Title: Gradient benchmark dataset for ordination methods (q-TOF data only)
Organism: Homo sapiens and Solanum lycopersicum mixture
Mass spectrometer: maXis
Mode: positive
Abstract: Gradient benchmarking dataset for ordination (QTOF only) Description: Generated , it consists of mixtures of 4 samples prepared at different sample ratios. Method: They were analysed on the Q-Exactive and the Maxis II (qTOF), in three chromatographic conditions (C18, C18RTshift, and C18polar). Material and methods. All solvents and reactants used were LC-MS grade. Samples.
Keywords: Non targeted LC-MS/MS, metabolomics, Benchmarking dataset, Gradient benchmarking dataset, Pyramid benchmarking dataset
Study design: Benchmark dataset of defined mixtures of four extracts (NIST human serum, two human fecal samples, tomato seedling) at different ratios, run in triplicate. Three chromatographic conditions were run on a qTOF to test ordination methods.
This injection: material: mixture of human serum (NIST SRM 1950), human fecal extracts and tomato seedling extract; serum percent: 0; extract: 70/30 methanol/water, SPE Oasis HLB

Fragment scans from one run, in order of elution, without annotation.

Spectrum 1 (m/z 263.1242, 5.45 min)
149.0119 100
167.0218 96
130.9999 78
98.9751 38
97.0272 24
203.0218 20
191.0223 19
177.0068 17
112.9890 13
82.9803 11
119.0005 9
152.9868 9
109.0223 8
189.0075 8
190.0113 7
173.0125 7
227.0230 7
146.9939 6
91.0522 6
105.0675 6
150.0129 6
128.9814 6

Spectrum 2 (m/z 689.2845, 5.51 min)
689.2811 100
658.2619 29
659.2637 17
671.2734 14
657.2562 12
660.2732 8
672.2736 8
673.2799 4
557.2042 4
556.1972 3
630.2383 3
497.1824 3
558.2033 3
643.2459 2
661.2709 2
631.2373 2
644.2514 2
674.2640 2
498.1821 2
629.2216 1
559.2090 1
575.2156 1

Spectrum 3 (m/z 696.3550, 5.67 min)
358.1638 100
537.3049 51
358.6657 35
277.1385 31
261.2194 18
228.0582 12
359.1665 10
156.0367 10
335.2563 9
437.1935 7
538.3131 7
293.0527 7
321.0474 7
311.0631 7
696.3509 6
353.2691 5
262.2247 5
237.0614 5
243.2103 5
421.1316 4
365.1045 4
135.1155 3

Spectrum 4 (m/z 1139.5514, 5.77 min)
561.2756 100
562.2757 26
261.2220 16
335.2598 10
563.2750 7
191.0013 5
336.2611 5
173.1347 4
135.1161 4
137.1329 3
145.1022 3
163.1513 3
243.2112 2
149.1299 2
161.1338 2
127.0351 2
500.2182 2
353.2639 2
564.2828 2

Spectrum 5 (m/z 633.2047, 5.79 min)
333.1507 100
334.1522 29
374.9831 24
335.2534 23
372.9924 17
198.9664 16
332.1479 14
331.1359 13
298.9547 13
371.9825 12
270.9595 12
121.1018 12
262.9368 11
407.1881 11
311.2571 10
218.9895 9
312.9751 9
335.1548 8
216.9788 8
273.0073 8
354.9897 8
615.2018 8

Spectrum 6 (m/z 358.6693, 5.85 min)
149.0132 100
131.0008 100
167.0222 97
311.0647 76
317.1796 72
191.0247 63
293.0555 49
233.0308 46
335.1873 46
203.0236 42
177.0099 40
219.0192 39
227.0217 33
217.0396 31
318.1821 27
195.0152 25
134.9986 24
158.9977 24
221.0309 20
189.0060 19
156.0357 18
146.9939 18

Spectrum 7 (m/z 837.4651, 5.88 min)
837.4608 100
455.1178 8
432.1279 6
149.0974 6
715.3356 6
575.5165 5
835.4707 5
93.0624 5
762.3007 5

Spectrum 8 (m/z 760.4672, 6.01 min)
760.4618 100
292.1932 8
293.1883 5
550.4007 3
201.0895 3
352.0156 3

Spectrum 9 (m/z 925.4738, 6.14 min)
925.4724 100
921.9966 21
790.0295 4
215.1410 4

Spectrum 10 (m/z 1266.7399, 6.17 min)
1266.7333 100
416.3486 15
398.3445 14
417.3547 12
255.2084 10
233.1899 9
359.2219 8
273.2199 7
145.0446 7
148.1026 7
233.0883 6
122.1109 6
126.1276 6
256.2144 5
594.2864 5

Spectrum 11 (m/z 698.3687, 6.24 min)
539.3196 100
263.2369 35
359.1681 15
337.2742 14
365.1069 13
259.0778 12
311.0667 11
359.6774 11
245.2291 11
540.3179 10
337.2094 8
539.2386 8
264.2401 8
338.2846 7
293.0676 6
305.0926 6
278.1454 6
308.7167 6
137.1302 6
179.1768 6
308.0878 5
579.3412 5

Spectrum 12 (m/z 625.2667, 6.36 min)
622.0287 100
623.0317 32
540.0065 16
625.2632 5
477.9888 5
558.0162 5
393.9712 4
541.0082 4
475.9961 4
455.9876 3
331.9532 3
415.9715 2
